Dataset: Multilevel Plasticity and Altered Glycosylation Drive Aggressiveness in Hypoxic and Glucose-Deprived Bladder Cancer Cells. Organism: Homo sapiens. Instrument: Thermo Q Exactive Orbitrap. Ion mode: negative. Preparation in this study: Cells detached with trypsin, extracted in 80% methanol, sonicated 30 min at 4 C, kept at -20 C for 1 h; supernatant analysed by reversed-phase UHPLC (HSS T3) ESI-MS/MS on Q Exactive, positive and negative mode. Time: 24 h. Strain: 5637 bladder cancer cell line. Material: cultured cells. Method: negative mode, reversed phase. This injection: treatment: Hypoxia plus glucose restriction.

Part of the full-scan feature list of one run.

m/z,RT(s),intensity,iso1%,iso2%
170.0104,804,5.0e4,-,-
146.0052,805,7.2e4,-,-
145.0003,807,1.5e5,-,-
796.5516,807,7.3e4,-,-
495.3051,807,7.0e4,-,-
848.5880,807,5.7e4,-,-
150.0302,807,5.3e4,-,-
459.3286,807,5.3e4,-,-
307.1561,808,4.4e4,-,-
112.9803,808,4.3e4,-,-
112.9778,809,1.3e5,-,-
125.9200,809,6.1e4,-,-
489.2794,809,5.2e4,-,-
370.9927,809,4.3e4,-,-
146.0185,811,1.6e5,-,-
116.9333,811,1.4e5,-,-
96.0193,811,1.3e5,-,-
151.0142,811,5.7e4,-,-
137.0348,811,4.2e4,-,-
145.0021,812,1.3e5,-,-
146.0040,812,7.5e4,-,-
144.9853,812,6.2e4,-,-
185.1544,812,5.3e4,-,-
371.8774,812,5.2e4,-,-
173.8287,812,5.0e4,-,-
179.8835,812,4.6e4,-,-
188.0324,813,5.6e4,-,-
182.9968,813,4.6e4,-,-
108.0194,815,3.3e5,-,-
182.9851,815,1.0e5,-,-
127.9264,815,9.5e4,-,-
448.2751,815,7.3e4,-,-
116.9335,816,1.7e5,-,-
182.9743,816,9.4e4,-,-
183.0421,816,4.9e4,-,-
118.0108,817,6.4e4,-,-
248.9936,817,4.3e4,-,-
134.9019,819,1.2e5,-,-
112.9906,819,1.2e5,-,-
146.9744,819,1.1e5,-,-
